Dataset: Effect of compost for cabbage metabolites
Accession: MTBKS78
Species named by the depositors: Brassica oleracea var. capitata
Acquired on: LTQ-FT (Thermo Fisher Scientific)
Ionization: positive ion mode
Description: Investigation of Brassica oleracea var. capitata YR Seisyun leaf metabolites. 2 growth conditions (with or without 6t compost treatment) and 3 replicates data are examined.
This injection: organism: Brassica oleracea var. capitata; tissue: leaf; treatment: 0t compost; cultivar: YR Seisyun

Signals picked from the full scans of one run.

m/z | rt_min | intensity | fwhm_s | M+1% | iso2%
363.174 | 52.71 | 1.2e4 | 50 | - | -
1101.610 | 52.71 | 1.0e4 | 23 | - | -
629.274 | 52.73 | 4.0e4 | 38 | 37 | -
303.642 | 52.73 | 3.6e4 | 32 | 60 | -
607.241 | 52.73 | 3.5e4 | 16 | 38 | -
607.325 | 52.73 | 2.9e4 | 28 | 48 | -
235.165 | 52.73 | 2.0e4 | 11 | - | -
189.018 | 52.73 | 1.9e4 | 32 | - | -
363.181 | 52.73 | 1.7e4 | 53 | - | -
1123.793 | 52.73 | 1.6e4 | 202 | - | -
1332.649 | 52.73 | 1.6e4 | 20 | - | -
1119.695 | 52.73 | 1.2e4 | 8 | - | -
188.019 | 52.76 | 2.8e4 | 11 | - | -
639.282 | 52.76 | 2.5e4 | 17 | 51 | -
1142.663 | 52.76 | 1.9e4 | 23 | - | -
810.437 | 52.76 | 1.2e4 | 13 | - | -
202.426 | 52.76 | 1.1e4 | 16 | - | -
1217.576 | 52.78 | 2.8e4 | 26 | - | -
1385.826 | 52.78 | 1.8e4 | 33 | 87 | -
623.287 | 52.78 | 1.2e4 | 14 | - | -
202.768 | 52.78 | 1.2e4 | 14 | - | -
1216.488 | 52.78 | 8.7e3 | 21 | - | -
607.221 | 52.78 | 8.5e3 | 12 | - | -
842.718 | 52.81 | 1.1e4 | 17 | - | -
799.496 | 52.81 | 8.0e3 | 14 | - | -
724.339 | 52.84 | 1.4e4 | 34 | - | -
117.590 | 52.84 | 1.4e4 | 23 | - | -
808.595 | 52.84 | 1.1e4 | 22 | - | -
795.564 | 52.84 | 9.1e3 | 18 | - | -
235.165 | 52.86 | 2.5e4 | 6 | - | -
606.284 | 52.89 | 1.9e4 | 23 | - | -
1139.581 | 52.89 | 1.7e4 | 42 | 69 | -
1133.746 | 52.89 | 1.4e4 | 25 | - | -
816.678 | 52.89 | 1.0e4 | 10 | - | -
308.000 | 52.91 | 3.4e4 | 13 | - | -
609.320 | 52.91 | 9.0e3 | 26 | - | -
309.997 | 52.94 | 2.8e4 | 20 | - | -
189.018 | 52.94 | 1.9e4 | 42 | - | -
724.389 | 52.94 | 9.1e3 | 13 | - | -
1085.697 | 52.94 | 8.8e3 | 14 | - | -
1120.655 | 52.94 | 8.1e3 | 9 | - | -
188.019 | 52.96 | 2.5e4 | 37 | - | -
1382.399 | 52.96 | 1.1e4 | 15 | - | -
727.348 | 52.99 | 1.9e4 | 30 | - | -
998.290 | 52.99 | 1.2e4 | 13 | - | -
189.020 | 52.99 | 1.0e4 | 32 | - | -
235.165 | 53.01 | 4.6e4 | 15 | - | -
778.511 | 53.01 | 3.1e4 | 10 | 55 | -
727.335 | 53.01 | 2.4e4 | 18 | - | -
363.181 | 53.01 | 2.1e4 | 26 | - | -
1139.576 | 53.01 | 1.5e4 | 63 | - | -
783.466 | 53.04 | 1.9e4 | 10 | - | -
397.383 | 53.06 | 3.0e4 | 68 | - | -
555.176 | 53.06 | 1.7e4 | 15 | - | -
363.174 | 53.06 | 1.7e4 | 63 | - | -
378.018 | 53.06 | 1.4e4 | 15 | - | -
1384.401 | 53.06 | 1.4e4 | 22 | 75 | -
842.653 | 53.06 | 1.4e4 | 27 | - | -
1139.733 | 53.06 | 1.2e4 | 41 | - | -
818.663 | 53.06 | 1.2e4 | 43 | - | -
702.214 | 53.09 | 4.8e4 | 157 | 35 | -
562.345 | 53.09 | 3.1e4 | 179 | - | -
1066.642 | 53.09 | 1.8e4 | 44 | - | -
311.995 | 53.09 | 1.1e4 | 27 | - | -
117.591 | 53.11 | 8.1e3 | 7 | - | -
495.114 | 53.14 | 4.2e4 | 45 | - | -
798.537 | 53.14 | 1.6e4 | 12 | - | -
266.232 | 53.14 | 1.6e4 | 36 | - | -
700.573 | 53.14 | 1.4e4 | 25 | - | -
1123.505 | 53.14 | 1.3e4 | 33 | - | -
376.051 | 53.14 | 1.0e4 | 19 | - | -
308.000 | 53.16 | 3.8e4 | 22 | - | -
727.328 | 53.16 | 3.7e4 | 105 | - | -
816.640 | 53.16 | 1.4e4 | 21 | - | -
704.210 | 53.16 | 1.4e4 | 15 | - | -
1017.498 | 53.16 | 1.1e4 | 13 | - | -
716.229 | 53.16 | 9.9e3 | 10 | - | -
304.636 | 53.16 | 9.9e3 | 80 | - | -
493.117 | 53.19 | 3.6e4 | 87 | - | -
309.997 | 53.19 | 2.8e4 | 16 | - | -
540.947 | 53.19 | 2.4e4 | 69 | - | -
303.652 | 53.19 | 1.3e4 | 10 | - | -
727.303 | 53.19 | 8.7e3 | 22 | - | -
924.272 | 53.21 | 1.4e4 | 72 | 83 | -
817.643 | 53.21 | 1.2e4 | 22 | - | -
378.049 | 53.21 | 9.3e3 | 25 | - | -
235.165 | 53.23 | 4.5e4 | 16 | - | -
1106.672 | 53.23 | 3.7e4 | 189 | - | -
666.603 | 53.23 | 3.4e4 | 140 | - | -
188.019 | 53.23 | 2.9e4 | 16 | - | -
562.846 | 53.23 | 1.2e4 | 67 | - | -
628.173 | 53.23 | 8.0e3 | 7 | - | -
1125.614 | 53.26 | 2.8e4 | 220 | 40 | -
729.369 | 53.26 | 1.6e4 | 18 | - | -
727.396 | 53.26 | 1.3e4 | 120 | - | -
1035.428 | 53.28 | 2.3e4 | 52 | - | -
998.288 | 53.28 | 1.2e4 | 24 | - | -
827.492 | 53.31 | 2.2e4 | 16 | - | -
1107.677 | 53.31 | 1.8e4 | 152 | - | -
822.538 | 53.31 | 1.6e4 | 18 | - | -
1140.578 | 53.31 | 1.5e4 | 16 | - | -
1028.516 | 53.31 | 1.3e4 | 16 | - | -
381.035 | 53.33 | 4.0e4 | 18 | - | -
188.019 | 53.33 | 3.0e4 | 19 | - | -
309.998 | 53.33 | 2.7e4 | 7 | - | -
1369.384 | 53.33 | 2.6e4 | 125 | - | -
363.181 | 53.33 | 2.3e4 | 47 | - | -
189.019 | 53.33 | 1.7e4 | 7 | - | -
117.590 | 53.33 | 1.5e4 | 65 | - | -
641.271 | 53.33 | 1.4e4 | 42 | - | -
646.504 | 53.33 | 1.3e4 | 18 | - | -
610.307 | 53.33 | 9.3e3 | 33 | - | -
562.354 | 53.33 | 9.3e3 | 15 | - | -
817.661 | 53.36 | 4.5e4 | 51 | - | -
816.614 | 53.36 | 1.5e4 | 36 | - | -
1141.660 | 53.38 | 4.7e4 | 497 | - | -
561.843 | 53.38 | 4.2e4 | 313 | - | -
609.270 | 53.38 | 3.4e4 | 24 | - | -
1036.429 | 53.38 | 1.8e4 | 64 | - | -
269.814 | 53.38 | 1.5e4 | 16 | - | -
842.651 | 53.38 | 1.3e4 | 12 | - | -
236.168 | 53.38 | 9.5e3 | 25 | - | -
556.173 | 53.38 | 8.4e3 | 16 | - | -
726.392 | 53.41 | 3.9e4 | 96 | - | -
495.114 | 53.46 | 4.4e4 | 79 | - | -
539.624 | 53.46 | 1.5e4 | 13 | - | -
376.021 | 53.46 | 1.3e4 | 10 | - | -
1126.606 | 53.46 | 9.9e3 | 10 | - | -
1125.763 | 53.48 | 1.4e4 | 122 | - | -
1382.404 | 53.48 | 1.3e4 | 12 | 132 | -
379.047 | 53.48 | 7.8e3 | 25 | - | -
363.171 | 53.50 | 2.3e4 | 59 | - | -
838.639 | 53.50 | 2.0e4 | 30 | - | -
1372.381 | 53.50 | 2.0e4 | 89 | - | -
269.810 | 53.50 | 1.3e4 | 15 | - | -
1139.616 | 53.50 | 1.0e4 | 14 | 70 | -
1368.384 | 53.53 | 2.0e4 | 96 | - | -
1287.174 | 53.53 | 1.2e4 | 29 | - | -
363.189 | 53.53 | 1.2e4 | 17 | - | -
1124.798 | 53.55 | 1.3e4 | 45 | - | -
727.303 | 53.55 | 8.9e3 | 35 | - | -
188.019 | 53.58 | 2.6e4 | 21 | - | -
376.051 | 53.61 | 1.1e4 | 33 | - | -
852.249 | 53.61 | 9.2e3 | 32 | - | -
381.035 | 53.63 | 4.6e4 | 11 | - | -
1101.766 | 53.63 | 8.5e3 | 17 | - | -
1286.171 | 53.66 | 1.5e4 | 11 | - | -
380.024 | 53.66 | 1.4e4 | 25 | - | -
363.672 | 53.66 | 9.8e3 | 19 | - | -
374.569 | 53.66 | 8.1e3 | 15 | - | -
430.371 | 53.68 | 2.6e4 | 80 | - | -
378.018 | 53.68 | 1.6e4 | 15 | - | -
1126.620 | 53.68 | 9.7e3 | 11 | - | -
308.000 | 53.71 | 4.2e4 | 26 | - | -
493.117 | 53.71 | 4.2e4 | 53 | - | -
607.304 | 53.71 | 1.8e4 | 14 | - | -
497.111 | 53.71 | 1.6e4 | 73 | - | -
188.021 | 53.71 | 1.3e4 | 6 | - | -
189.020 | 53.71 | 9.7e3 | 18 | - | -
1125.542 | 53.71 | 8.5e3 | 12 | - | -
817.617 | 53.71 | 8.1e3 | 14 | - | -
829.509 | 53.73 | 4.2e4 | 19 | 44 | -
644.592 | 53.73 | 2.1e4 | 145 | - | -
117.589 | 53.73 | 1.3e4 | 37 | - | -
599.410 | 53.73 | 1.2e4 | 8 | - | -
716.229 | 53.73 | 1.2e4 | 17 | - | -
866.461 | 53.73 | 8.6e3 | 23 | - | -
189.018 | 53.76 | 1.7e4 | 26 | - | -
824.536 | 53.76 | 1.4e4 | 19 | - | -
1123.507 | 53.76 | 1.3e4 | 6 | - | -
496.118 | 53.76 | 1.1e4 | 47 | - | -
1118.765 | 53.76 | 9.3e3 | 19 | - | -
824.576 | 53.76 | 8.0e3 | 12 | - | -
223.522 | 53.76 | 7.8e3 | 23 | - | -
309.997 | 53.79 | 2.7e4 | 24 | - | -
304.641 | 53.79 | 2.0e4 | 53 | - | -
117.590 | 53.79 | 1.4e4 | 64 | - | -
845.483 | 53.79 | 1.3e4 | 16 | - | -
825.538 | 53.79 | 1.2e4 | 19 | - | -
824.512 | 53.79 | 1.2e4 | 16 | 58 | -
1037.428 | 53.79 | 1.2e4 | 38 | - | -
496.421 | 53.81 | 1.2e4 | 56 | - | -
640.515 | 53.81 | 1.2e4 | 16 | - | -
1371.382 | 53.84 | 2.4e4 | 28 | - | -
998.290 | 53.84 | 1.2e4 | 23 | - | -
725.498 | 53.84 | 9.5e3 | 9 | - | -
1390.320 | 53.84 | 9.1e3 | 20 | - | -
188.019 | 53.86 | 2.8e4 | 20 | - | -
1124.538 | 53.86 | 2.3e4 | 31 | - | -
628.499 | 53.86 | 1.3e4 | 52 | - | -
382.029 | 53.89 | 2.7e4 | 17 | - | -
266.232 | 53.89 | 1.5e4 | 16 | - | -
377.036 | 53.89 | 1.4e4 | 14 | - | -
269.808 | 53.89 | 1.1e4 | 17 | - | -
363.673 | 53.89 | 8.4e3 | 20 | - | -
1124.509 | 53.89 | 7.9e3 | 22 | - | -
1218.777 | 53.91 | 1.8e4 | 67 | - | -
1384.400 | 53.91 | 1.2e4 | 12 | - | -
304.643 | 53.94 | 1.8e4 | 14 | - | -
1124.796 | 53.94 | 1.2e4 | 22 | - | -
